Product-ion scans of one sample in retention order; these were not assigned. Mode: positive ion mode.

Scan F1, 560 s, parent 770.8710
50.0096, 11 | 158.9642, 14 | 173.0807, 10 | 200.9643, 15 |
216.9219, 11 | 226.9497, 100 | 227.9540, 20 | 228.9527, 12 |
294.9371, 33 | 325.0600, 12 | 362.9311, 33 | 363.9260, 11 |
364.9336, 16 | 366.9972, 10 | 372.2199, 11 | 381.1619, 10 |
393.2944, 15 | 394.8906, 10 | 397.2393, 19 | 401.2318, 11 |
404.9198, 30 | 430.8447, 14 | 430.9113, 38 | 432.9748, 14 |
498.9069, 10 | 500.8769, 12 | 550.8521, 13 | 566.8671, 15 |
624.3683, 10 | 635.2715, 17 | 637.2865, 10 | 638.2848, 10 |
650.9270, 12 | 670.4680, 13 | 705.2598, 19 | 705.5029, 15

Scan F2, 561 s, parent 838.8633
158.9631, 15 | 160.1528, 7 | 168.0788, 11 | 198.1853, 14 |
200.9493, 12 | 226.9477, 67 | 227.9437, 10 | 242.9357, 18 |
294.9364, 11 | 362.9220, 64 | 363.9325, 11 | 364.9315, 13 |
381.2957, 13 | 394.2873, 7 | 414.8535, 9 | 430.9136, 100 |
431.9076, 9 | 432.9143, 9 | 441.3068, 12 | 466.1553, 14 |
498.8328, 9 | 498.9030, 44 | 499.8938, 14 | 511.9102, 11 |
514.9225, 8 | 563.1313, 12 | 565.1829, 8 | 566.8847, 24 |
567.0722, 11 | 577.8671, 11 | 579.4470, 11 | 634.8740, 10 |
702.8845, 18 | 704.8170, 8 | 755.5383, 8 | 777.8226, 8

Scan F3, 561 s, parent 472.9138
119.0840, 10 | 141.9555, 10 | 158.9634, 10 | 174.9516, 9 |
200.9494, 100 | 201.1352, 11 | 201.2538, 4 | 203.8994, 14 |
206.1136, 11 | 207.0776, 9 | 226.9502, 10 | 265.9587, 8 |
315.2654, 9 | 320.9091, 15 | 341.9757, 5 | 343.1287, 8 |
384.2823, 11 | 413.3307, 7 | 414.3307, 12 | 432.3968, 7 |
451.3049, 6 | 470.3456, 5 | 470.3876, 11 | 471.3303, 11 |
471.3821, 5

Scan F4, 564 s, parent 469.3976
90.9771, 51 | 95.0885, 44 | 123.1138, 81 | 129.9839, 100 |
158.9650, 84 | 197.9700, 43 | 200.9505, 90 | 211.0202, 49 |
211.0838, 39 | 235.1271, 41 | 251.1725, 39 | 262.9235, 44 |
265.9605, 54 | 267.1875, 37 | 294.9359, 48 | 313.2515, 52 |
349.1909, 51 | 467.5323, 32

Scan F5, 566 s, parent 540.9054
129.9880, 13 | 134.0172, 9 | 135.0051, 13 | 158.9637, 8 |
174.9516, 11 | 200.9500, 100 | 200.9801, 12 | 201.9515, 11 |
226.9382, 4 | 237.1482, 11 | 242.9306, 5 | 243.9481, 9 |
267.0602, 9 | 268.9434, 9 | 294.9405, 10 | 310.9304, 9 |
313.0642, 12 | 325.2375, 8 | 339.1844, 12 | 343.2172, 4 |
367.1667, 11 | 377.8062, 5 | 378.9309, 11 | 379.3784, 12 |
379.8010, 4 | 380.8101, 6 | 383.7051, 5 | 470.3543, 9 |
473.3026, 13 | 494.3845, 5 | 501.2049, 14 | 538.3740, 10 |
538.5773, 8 | 539.1917, 11 | 539.2532, 6 | 539.3289, 8

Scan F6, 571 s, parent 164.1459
106.9033, 11 | 107.0741, 12 | 108.0794, 13 | 118.0590, 13 |
118.9625, 14 | 120.0839, 19 | 120.1397, 4 | 121.0853, 18 |
133.0731, 14 | 134.0950, 90 | 135.1023, 100 | 136.1027, 15 |
148.1076, 14 | 149.1190, 18

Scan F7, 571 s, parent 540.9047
141.0181, 14 | 150.1247, 17 | 158.9612, 9 | 179.0556, 13 |
197.9725, 13 | 198.9482, 9 | 200.9491, 100 | 201.9557, 16 |
226.9494, 22 | 231.0401, 15 | 266.9789, 12 | 303.2404, 17 |
319.2321, 11 | 325.1658, 15 | 336.9267, 14 | 367.3422, 14 |
371.1512, 14 | 375.2844, 9 | 379.3707, 5 | 457.2096, 5 |
470.3803, 8 | 500.3410, 6 | 504.2706, 10 | 521.5782, 6 |
538.5803, 12

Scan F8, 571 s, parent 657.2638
121.0970, 15 | 158.9662, 19 | 200.9462, 30 | 226.9456, 50 |
252.8782, 18 | 271.1707, 18 | 316.1849, 24 | 318.2408, 18 |
326.9735, 16 | 333.9487, 16 | 337.9284, 18 | 361.2493, 15 |
388.8370, 15 | 404.9185, 15 | 405.3021, 20 | 446.8934, 16 |
494.2297, 17 | 539.2010, 16 | 554.3531, 16 | 555.2954, 18 |
565.2350, 15 | 568.2057, 19 | 571.2411, 16 | 579.2188, 42 |
580.2157, 23 | 581.2178, 16 | 582.2243, 20 | 593.2296, 18 |
600.2645, 17 | 607.2108, 31 | 609.2158, 16 | 610.1692, 17 |
639.2422, 100 | 640.2469, 26 | 641.2456, 41 | 655.0835, 16

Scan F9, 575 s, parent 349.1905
135.0794, 10 | 223.0936, 13 | 233.0871, 7 | 263.1755, 11 |
330.1344, 10 | 349.1857, 100

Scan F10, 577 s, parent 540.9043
158.9626, 15 | 200.9521, 100 | 201.1214, 4 | 201.9534, 8 |
204.9270, 8 | 217.1174, 10 | 226.9485, 13 | 242.9299, 10 |
243.9422, 8 | 249.1452, 7 | 265.9614, 13 | 266.9500, 8 |
268.2914, 8 | 268.9373, 9 | 282.2679, 8 | 335.2452, 6 |
336.9308, 11 | 346.1885, 9 | 401.2939, 7 | 485.2369, 8 |
498.1893, 9 | 523.1573, 5 | 538.5759, 8 | 539.2888, 9

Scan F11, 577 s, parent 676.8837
158.9641, 15 | 197.0749, 13 | 200.9502, 100 | 201.9408, 13 |
226.9505, 36 | 228.9517, 14 | 242.9268, 10 | 243.9329, 15 |
249.1546, 18 | 264.2806, 16 | 265.9631, 19 | 268.9294, 11 |
280.0753, 14 | 287.1371, 11 | 290.9266, 10 | 295.9278, 13 |
296.9283, 13 | 303.1923, 13 | 307.1174, 11 | 310.9098, 11 |
336.9301, 65 | 337.9285, 13 | 338.8478, 12 | 339.2032, 10 |
362.9198, 16 | 378.9055, 13 | 378.9162, 10 | 380.9272, 11 |
404.9124, 23 | 430.9159, 14 | 472.9008, 10 | 510.8984, 10 |
511.9110, 10 | 514.8743, 12 | 617.5131, 14 | 640.3906, 14

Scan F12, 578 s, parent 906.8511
158.9603, 43 | 200.9487, 13 | 226.9499, 48 | 227.9534, 33 |
244.9154, 11 | 283.9681, 14 | 294.9339, 17 | 333.2066, 16 |
362.9224, 45 | 363.9308, 16 | 363.9735, 12 | 427.3455, 15 |
430.9102, 100 | 431.9286, 11 | 432.9178, 13 | 498.8987, 34 |
498.9788, 11 | 499.8943, 15 | 541.8976, 11 | 552.1660, 13 |
566.8871, 17 | 567.8915, 11 | 568.8880, 13 | 605.8594, 13 |
608.8759, 12 | 612.3183, 11 | 634.8690, 40 | 636.8278, 13 |
636.8931, 10 | 702.8548, 17 | 703.8825, 11 | 710.1465, 13 |
785.4385, 12 | 844.8692, 11 | 868.7473, 15 | 870.7546, 14

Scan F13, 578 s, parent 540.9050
111.0413, 8 | 129.9859, 6 | 136.0103, 6 | 158.9634, 5 |
174.9487, 7 | 197.9693, 9 | 200.9499, 100 | 201.1264, 4 |
224.8798, 5 | 226.9521, 12 | 229.1528, 11 | 243.9352, 6 |
265.9680, 8 | 266.9753, 6 | 268.9384, 7 | 270.9736, 4 |
273.1796, 8 | 281.0445, 6 | 312.9264, 6 | 313.1377, 7 |
336.9301, 6 | 338.8834, 5 | 361.0255, 7 | 382.8278, 7 |
386.2192, 6 | 392.1950, 5 | 420.8576, 5 | 423.2126, 5 |
444.8964, 7 | 469.0725, 4 | 498.0545, 4 | 520.5688, 6 |
538.2854, 10 | 538.6041, 7 | 539.2971, 7 | 539.4034, 7

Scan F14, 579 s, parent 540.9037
129.9857, 22 | 134.9998, 17 | 158.9645, 19 | 159.9698, 18 |
175.9621, 12 | 197.0812, 11 | 197.9846, 15 | 198.0155, 16 |
200.2369, 13 | 200.9505, 100 | 201.0671, 9 | 201.9528, 15 |
203.0687, 14 | 221.9749, 14 | 226.9526, 33 | 227.9599, 12 |
265.9609, 31 | 268.9713, 9 | 270.9787, 24 | 275.2313, 14 |
293.1383, 10 | 310.9284, 9 | 326.2953, 13 | 336.9320, 12 |
378.9114, 10 | 383.2121, 9 | 387.0005, 10 | 447.9059, 10 |
451.2227, 13 | 482.2883, 8 | 494.3649, 12 | 497.2824, 9 |
513.2917, 12 | 520.5905, 10 | 524.8859, 11 | 538.6123, 10

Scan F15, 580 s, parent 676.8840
158.9604, 19 | 198.9547, 11 | 200.9514, 100 | 201.9472, 9 |
216.9276, 10 | 226.9518, 44 | 242.9130, 11 | 251.1070, 9 |
252.8984, 10 | 265.9608, 27 | 266.9672, 11 | 270.9721, 8 |
288.9147, 11 | 305.1754, 8 | 306.9232, 9 | 307.1429, 12 |
310.9271, 10 | 336.9287, 29 | 345.9010, 9 | 359.2263, 10 |
361.2283, 12 | 378.9147, 8 | 379.2834, 9 | 379.9271, 14 |
388.8546, 11 | 404.9155, 11 | 446.8914, 10 | 539.4117, 8 |
542.8793, 14 | 543.2874, 10 | 570.8730, 12 | 609.1599, 10 |
609.2447, 10 | 630.3348, 8 | 641.4862, 10 | 643.1709, 9

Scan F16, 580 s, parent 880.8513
226.9489, 24 | 265.9600, 16 | 336.9270, 23 | 353.1490, 22 |
362.9204, 54 | 382.3321, 21 | 420.8890, 22 | 430.9263, 19 |
434.9023, 18 | 472.9014, 22 | 509.2416, 16 | 537.8366, 18 |
540.8858, 16 | 560.5208, 18 | 566.8801, 28 | 582.8468, 21 |
583.8658, 21 | 604.8547, 17 | 605.9075, 18 | 608.8824, 100 |
609.8934, 22 | 610.9443, 26 | 617.9050, 20 | 634.8548, 16 |
673.8834, 22 | 676.8735, 17 | 743.7614, 20 | 745.8525, 19 |
770.8597, 24 | 771.3958, 23 | 808.8973, 24 | 811.8831, 17 |
812.8417, 20 | 854.8424, 17 | 855.8260, 16 | 877.7158, 20

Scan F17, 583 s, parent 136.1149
91.0569, 19 | 94.0744, 5 | 104.0483, 8 | 105.0556, 9 |
106.0664, 49 | 107.0707, 9 | 118.0619, 8 | 119.0705, 5 |
120.0800, 93 | 120.1095, 8 | 121.0881, 100 | 121.8585, 7 |
122.0885, 25 | 124.0543, 6 | 124.0897, 9 | 129.1664, 4 |
134.0960, 27

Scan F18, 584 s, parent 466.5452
129.9933, 14 | 158.9692, 77 | 175.1496, 41 | 184.8844, 31 |
195.1132, 38 | 196.9830, 31 | 226.9478, 100 | 241.8768, 16 |
242.2917, 45 | 243.1196, 33 | 243.2903, 33 | 247.2393, 39 |
262.9271, 29 | 278.1373, 44 | 343.0745, 36 | 344.2182, 34 |
363.7056, 23 | 423.1982, 48 | 446.2680, 30

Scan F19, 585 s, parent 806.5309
158.9603, 44 | 184.0737, 16 | 200.9555, 20 | 219.1727, 23 |
220.1785, 18 | 226.9507, 100 | 294.9434, 30 | 325.2354, 15 |
360.2226, 16 | 362.9296, 80 | 370.1804, 28 | 378.9072, 20 |
379.9229, 27 | 381.2913, 29 | 382.3055, 20 | 404.9272, 21 |
412.2772, 19 | 430.9248, 49 | 463.9068, 24 | 464.8992, 20 |
469.9152, 17 | 472.9583, 20 | 498.9144, 24 | 556.8558, 22 |
566.8804, 16 | 588.3270, 15 | 592.8444, 18 | 599.2434, 21 |
599.9403, 16 | 601.3016, 21 | 608.8991, 17 | 609.3707, 17 |
641.8487, 22 | 702.8741, 17 | 705.8477, 23 | 770.5663, 23

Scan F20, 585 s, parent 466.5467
129.9903, 33 | 130.8685, 13 | 156.9509, 29 | 158.9564, 38 |
159.9697, 27 | 187.0749, 33 | 223.1134, 36 | 226.9499, 100 |
227.9687, 36 | 265.9534, 29 | 280.0994, 32 | 312.0804, 47 |
330.2579, 44 | 351.1768, 32 | 366.1888, 15 | 379.2211, 38 |
397.1158, 17 | 429.3541, 35 | 433.3967, 17 | 460.8145, 23

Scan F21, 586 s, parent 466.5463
90.9775, 37 | 107.9684, 29 | 129.9847, 41 | 135.0036, 35 |
158.9646, 100 | 173.0782, 36 | 226.9505, 81 | 235.1252, 14 |
242.2793, 63 | 242.8691, 37 | 245.1043, 18 | 265.1076, 41 |
265.9538, 37 | 285.2194, 28 | 294.9372, 35 | 366.9174, 27 |
378.2343, 34 | 399.2374, 30 | 402.8802, 53 | 408.2188, 27 |
429.3055, 23 | 450.5303, 27 | 454.9725, 27 | 464.3297, 30 |
464.3769, 48

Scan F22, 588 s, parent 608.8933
128.9492, 7 | 129.9895, 10 | 135.0492, 8 | 158.9626, 6 |
184.8842, 8 | 196.0676, 7 | 197.9840, 8 | 200.8619, 9 |
200.9511, 100 | 201.9514, 11 | 222.0365, 9 | 225.0746, 9 |
226.9493, 21 | 242.9176, 7 | 252.8786, 7 | 265.9601, 26 |
303.2202, 6 | 310.9380, 9 | 320.8617, 6 | 336.9253, 35 |
337.1684, 6 | 362.9245, 7 | 378.9123, 11 | 381.9535, 7 |
397.2219, 7 | 399.1321, 7 | 407.2805, 7 | 409.1584, 7 |
442.8057, 7 | 446.8900, 10 | 453.3841, 11 | 459.2809, 11 |
464.8809, 8 | 537.3550, 7 | 607.3124, 8 | 607.3615, 7

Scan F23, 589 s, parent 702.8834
107.9657, 5 | 129.9863, 4 | 158.9616, 9 | 164.8744, 3 |
200.9549, 3 | 226.9493, 100 | 227.9521, 5 | 228.9548, 3 |
228.9738, 3 | 229.2348, 3 | 230.9375, 3 | 242.9299, 3 |
265.9623, 3 | 287.2449, 3 | 294.9374, 10 | 341.2993, 4 |
358.1545, 4 | 362.7757, 4 | 362.9260, 29 | 363.9265, 3 |
364.9396, 3 | 366.9002, 3 | 367.9035, 4 | 404.9220, 3 |
430.9154, 9 | 430.9998, 3 | 431.9258, 3 | 448.9241, 3 |
456.8527, 3 | 557.8643, 3 | 563.5808, 3 | 566.8914, 5 |
635.3038, 3 | 636.3066, 6 | 637.2545, 4 | 700.5237, 3

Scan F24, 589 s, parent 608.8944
69.9888, 6 | 106.9487, 7 | 129.9840, 7 | 135.0075, 8 |
158.9589, 6 | 175.9536, 11 | 176.9767, 9 | 200.9516, 100 |
201.9637, 9 | 220.0981, 9 | 225.1163, 7 | 226.9479, 13 |
242.9206, 8 | 250.2427, 8 | 263.1719, 6 | 265.9654, 11 |
266.7191, 8 | 269.1429, 7 | 320.9666, 7 | 336.9231, 37 |
357.2060, 7 | 362.9311, 6 | 366.7516, 7 | 383.2106, 7 |
430.9295, 7 | 433.2296, 6 | 471.3007, 7 | 472.2949, 6 |
542.0151, 6 | 544.8683, 6 | 561.2351, 6 | 565.4249, 9 |
570.4429, 9 | 605.4155, 8 | 605.5085, 15 | 606.4933, 7

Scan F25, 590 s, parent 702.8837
90.9789, 4 | 158.9610, 18 | 164.1367, 4 | 164.9102, 4 |
226.9496, 100 | 227.9573, 12 | 228.9562, 5 | 243.9483, 4 |
269.0024, 4 | 294.8536, 3 | 294.9380, 20 | 295.9409, 4 |
310.9272, 6 | 325.2056, 4 | 342.1160, 4 | 362.9259, 22 |
363.9269, 4 | 391.8533, 3 | 394.9006, 3 | 401.9279, 5 |
413.2543, 3 | 418.3311, 4 | 430.9083, 17 | 472.9352, 4 |
473.8618, 5 | 485.8989, 3 | 498.9034, 8 | 566.8890, 3 |
569.4473, 4 | 573.1507, 3 | 591.6800, 3 | 634.4462, 4 |
635.3237, 4 | 636.4279, 3 | 660.8067, 3 | 701.1611, 5

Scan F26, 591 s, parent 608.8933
123.0409, 7 | 142.9366, 8 | 158.9679, 23 | 166.0905, 12 |
200.9514, 100 | 201.9548, 6 | 226.9518, 29 | 242.9317, 11 |
243.9359, 7 | 265.9630, 15 | 266.9694, 7 | 268.9388, 6 |
294.9348, 10 | 320.8702, 11 | 324.1835, 8 | 336.9257, 16 |
337.9287, 10 | 338.9246, 9 | 342.8895, 6 | 352.9232, 10 |
362.9116, 11 | 363.9365, 6 | 395.2804, 7 | 404.9047, 7 |
432.9231, 6 | 446.9317, 10 | 451.2082, 7 | 497.2922, 7 |
523.3984, 9 | 539.4141, 6 | 547.2355, 6 | 569.4536, 16 |
570.4428, 9 | 581.3511, 7 | 605.3272, 6 | 606.5055, 6

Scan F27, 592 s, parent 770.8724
158.9624, 17 | 161.0533, 5 | 174.9359, 5 | 200.9466, 6 |
226.9494, 100 | 227.0133, 5 | 227.9551, 13 | 228.9548, 6 |
249.1575, 6 | 265.9524, 5 | 283.0204, 6 | 294.9365, 19 |
295.9377, 5 | 296.9364, 5 | 321.2052, 6 | 362.9254, 86 |
364.9274, 5 | 430.8300, 6 | 430.9155, 64 | 431.7889, 5 |
431.9254, 5 | 432.9180, 6 | 448.2409, 7 | 472.9349, 6 |
498.9039, 12 | 514.9003, 7 | 566.8903, 9 | 567.8831, 5 |
568.8898, 5 | 569.8247, 5 | 575.8503, 7 | 590.3491, 8 |
638.2783, 6 | 729.8315, 5 | 731.4238, 5 | 768.5593, 5

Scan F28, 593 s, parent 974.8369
158.9610, 16 | 226.9501, 96 | 242.9199, 11 | 270.9737, 11 |
294.9520, 14 | 295.9304, 12 | 313.2681, 11 | 362.9252, 22 |
397.3158, 13 | 399.2103, 13 | 401.9468, 14 | 430.9141, 100 |
437.1811, 15 | 439.1933, 15 | 464.9652, 13 | 476.1943, 12 |
496.9848, 15 | 498.7433, 10 | 498.9019, 53 | 499.8932, 14 |
502.8630, 15 | 540.8976, 15 | 566.8864, 35 | 600.8878, 12 |
634.8694, 79 | 635.8719, 10 | 636.9134, 12 | 650.8666, 11 |
699.2266, 14 | 702.8737, 38 | 703.3480, 14 | 703.8737, 11 |
703.9182, 12 | 770.8616, 16 | 906.8088, 12 | 920.7900, 13

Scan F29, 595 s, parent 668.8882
149.0261, 19 | 158.9604, 30 | 226.9462, 100 | 227.9523, 19 |
235.1284, 13 | 253.2788, 15 | 265.1043, 15 | 283.1091, 16 |
294.9369, 15 | 295.9496, 17 | 329.2391, 14 | 336.9311, 24 |
357.1960, 13 | 362.9225, 67 | 363.9151, 22 | 393.2899, 19 |
394.8841, 21 | 397.8816, 20 | 399.8849, 15 | 404.9392, 14 |
430.9086, 25 | 431.9186, 13 | 445.2935, 17 | 462.1523, 15 |
462.8730, 17 | 465.0233, 14 | 472.8974, 19 | 498.9011, 14 |
524.8210, 14 | 531.4574, 19 | 532.8485, 16 | 566.8787, 39 |
608.8979, 16 | 628.3858, 22 | 667.2487, 17 | 667.3859, 13

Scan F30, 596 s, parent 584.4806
90.9898, 18 | 106.9521, 19 | 142.9334, 18 | 158.9646, 39 |
167.0681, 14 | 174.9459, 16 | 200.9517, 28 | 216.9342, 14 |
226.9455, 100 | 227.9518, 17 | 239.9504, 14 | 242.9186, 15 |
243.9319, 21 | 243.9525, 19 | 244.9115, 14 | 265.9570, 17 |
268.9323, 23 | 294.9236, 14 | 295.0227, 11 | 298.8947, 14 |
327.9008, 17 | 336.9380, 44 | 337.0456, 14 | 340.0777, 17 |
405.2079, 13 | 416.8320, 9 | 420.8562, 9 | 442.3338, 11 |
442.9325, 18 | 465.7793, 9 | 514.8885, 8 | 542.3129, 13 |
569.3372, 15 | 581.2613, 12 | 581.3812, 19 | 581.4244, 12

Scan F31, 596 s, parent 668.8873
150.1239, 14 | 158.9638, 25 | 164.9118, 10 | 176.1056, 9 |
226.9493, 100 | 243.9363, 11 | 294.9341, 13 | 308.8793, 9 |
328.8964, 10 | 336.9286, 17 | 340.0263, 11 | 348.2928, 11 |
362.9223, 39 | 366.2540, 11 | 379.9089, 9 | 381.2900, 13 |
394.8943, 20 | 395.8955, 10 | 399.0658, 12 | 404.9195, 10 |
430.9105, 26 | 431.9066, 9 | 446.9038, 11 | 465.1138, 12 |
498.8898, 14 | 498.9727, 10 | 533.6945, 14 | 540.8725, 11 |
551.3602, 13 | 561.8211, 13 | 566.8937, 10 | 568.8813, 13 |
574.8829, 10 | 634.8887, 19 | 665.2868, 11 | 665.4562, 9

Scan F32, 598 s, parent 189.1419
108.9000, 16 | 117.0532, 14 | 121.9721, 18 | 134.0946, 100 |
135.0972, 23 | 148.1048, 14 | 149.1195, 38 | 150.1198, 9 |
158.0938, 11 | 159.0913, 13 | 161.1134, 14 | 173.1029, 24 |
174.1220, 25 | 189.1425, 9

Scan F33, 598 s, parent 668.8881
158.9652, 19 | 226.9471, 100 | 226.9869, 21 | 227.9520, 17 |
243.9344, 18 | 252.8807, 13 | 265.2121, 15 | 294.9353, 40 |
310.9191, 12 | 336.9265, 14 | 337.1633, 22 | 362.9252, 72 |
363.1649, 14 | 363.9352, 14 | 364.9344, 16 | 394.9308, 14 |
400.8937, 15 | 401.4438, 19 | 401.9384, 12 | 430.9190, 35 |
463.8778, 22 | 464.8789, 14 | 476.1634, 12 | 498.9140, 43 |
502.8803, 25 | 566.8891, 22 | 567.9053, 14 | 592.8887, 16 |
603.5000, 12 | 613.0961, 15 | 613.4263, 12 | 624.8257, 12 |
660.8453, 13 | 665.4886, 12 | 665.5375, 14 | 666.3566, 15

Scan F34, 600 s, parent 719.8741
158.9601, 20 | 166.9168, 17 | 216.9259, 17 | 226.9488, 100 |
227.9512, 21 | 239.9541, 15 | 242.9197, 17 | 243.9326, 17 |
265.9685, 15 | 275.1500, 16 | 300.8944, 16 | 336.9254, 23 |
362.9235, 22 | 378.9105, 15 | 379.9149, 30 | 404.9148, 20 |
423.7651, 21 | 430.9113, 16 | 446.9016, 20 | 447.9052, 16 |
449.9012, 15 | 460.1323, 15 | 509.2961, 17 | 528.8910, 17 |
531.8859, 16 | 540.8970, 16 | 541.8185, 21 | 556.8568, 15 |
582.8520, 17 | 584.4601, 29 | 588.4775, 20 | 658.4071, 15 |
669.8340, 16 | 675.3153, 20 | 696.8071, 15 | 717.5270, 16

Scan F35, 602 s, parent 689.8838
129.9887, 14 | 142.9368, 18 | 158.9615, 26 | 200.8225, 14 |
200.9509, 27 | 216.9239, 25 | 226.9516, 100 | 265.9723, 18 |
284.9863, 15 | 293.2635, 16 | 294.9326, 13 | 305.1502, 11 |
324.1480, 14 | 339.1155, 12 | 352.9029, 19 | 362.9279, 16 |
366.9120, 14 | 369.2411, 12 | 380.9042, 14 | 381.2810, 13 |
404.9178, 23 | 416.1932, 12 | 430.8597, 12 | 435.2041, 13 |
462.8922, 14 | 472.9027, 17 | 491.9238, 11 | 498.9184, 11 |
546.4635, 15 | 570.8618, 13 | 601.4121, 15 | 623.2531, 25 |
624.2596, 13 | 626.5363, 11 | 686.6246, 12 | 687.5129, 13

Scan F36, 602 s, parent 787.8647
129.9887, 33 | 158.9674, 28 | 169.9888, 14 | 175.9564, 15 |
181.0803, 14 | 202.9575, 14 | 216.9152, 20 | 226.9491, 100 |
227.1846, 18 | 238.0046, 14 | 244.9809, 17 | 259.1230, 16 |
294.9347, 25 | 310.9259, 19 | 324.1445, 16 | 362.9237, 30 |
376.9371, 14 | 378.9156, 17 | 379.9178, 35 | 392.2872, 14 |
395.3560, 17 | 404.9154, 23 | 424.8781, 16 | 430.9160, 27 |
446.8923, 15 | 447.9002, 17 | 486.8387, 15 | 498.9066, 15 |
540.9024, 15 | 651.2906, 26 | 652.2806, 15 | 665.8717, 16 |
720.2725, 16 | 746.3940, 16 | 785.5009, 14 | 785.8153, 14

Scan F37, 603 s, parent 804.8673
169.1062, 17 | 173.1310, 22 | 226.9520, 100 | 226.9822, 18 |
294.9413, 18 | 346.2244, 16 | 347.0136, 14 | 353.2625, 18 |
362.9319, 48 | 395.9088, 14 | 404.9130, 21 | 406.3279, 20 |
419.3037, 14 | 430.9142, 14 | 431.9174, 18 | 462.8566, 19 |
462.8849, 16 | 464.8884, 22 | 529.8879, 16 | 540.9030, 16 |
557.1824, 14 | 565.4008, 28 | 568.8844, 24 | 579.0689, 17 |
580.4730, 14 | 583.4160, 17 | 600.8549, 15 | 634.8980, 37 |
702.8785, 34 | 716.3088, 14 | 728.8270, 16 | 734.5820, 23 |
752.4082, 14 | 770.8636, 15 | 800.7024, 20 | 802.5965, 17

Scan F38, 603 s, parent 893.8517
226.9495, 100 | 247.0874, 9 | 262.1385, 17 | 265.9643, 16 |
362.9221, 18 | 430.0862, 9 | 430.9164, 18 | 431.9331, 10 |
466.5506, 10 | 468.2932, 8 | 469.9355, 8 | 483.9392, 11 |
488.8640, 8 | 504.8651, 8 | 514.9136, 9 | 537.9401, 8 |
540.8875, 13 | 554.8969, 9 | 556.4827, 11 | 566.8995, 8 |
566.9398, 8 | 567.8975, 8 | 605.8951, 12 | 608.8920, 9 |
622.9008, 9 | 624.8424, 9 | 685.4041, 9 | 702.8862, 8 |
741.8928, 10 | 759.4614, 10 | 760.8387, 8 | 761.8931, 8 |
770.8239, 8 | 813.8493, 8 | 824.6860, 9 | 838.8264, 10

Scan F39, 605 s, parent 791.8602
173.1331, 14 | 226.9496, 100 | 227.9450, 15 | 238.9982, 15 |
242.9341, 21 | 243.0861, 15 | 294.9507, 15 | 362.9234, 18 |
363.9306, 19 | 375.8959, 15 | 379.9273, 14 | 380.9211, 14 |
385.1941, 13 | 393.2966, 32 | 423.8793, 18 | 430.9143, 29 |
442.1711, 14 | 447.8979, 19 | 480.9827, 14 | 498.8970, 15 |
514.4741, 18 | 517.8925, 17 | 521.8711, 17 | 537.9218, 27 |
540.8413, 13 | 566.8826, 13 | 651.8719, 14 | 694.8338, 19 |
703.8546, 13 | 725.5405, 17 | 741.8744, 20 | 744.8370, 18 |
745.8368, 15 | 753.6567, 13 | 757.8805, 15 | 789.5270, 13

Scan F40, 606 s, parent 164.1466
91.0550, 8 | 93.0714, 5 | 96.0769, 6 | 103.0034, 6 |
105.0597, 6 | 107.0703, 7 | 117.0624, 7 | 119.0583, 7 |
120.0799, 17 | 120.1400, 2 | 121.0951, 6 | 131.0619, 7 |
134.0963, 68 | 134.1258, 5 | 135.1034, 100 | 136.1084, 10 |
144.0478, 8 | 146.0941, 9 | 147.0943, 7 | 148.1106, 11 |
149.0808, 9 | 149.1194, 24 | 150.1275, 7 | 164.1470, 14

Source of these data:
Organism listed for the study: Scleractinia
Instrument: maXis
Preparation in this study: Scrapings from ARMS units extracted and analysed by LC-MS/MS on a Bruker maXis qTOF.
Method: maXis qTOF LC-MS
Setting: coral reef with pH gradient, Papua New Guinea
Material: ARMS unit scrapings
Title: Papua New Guinea pH gradient ARMS
Keywords: marine, coral, ARMS
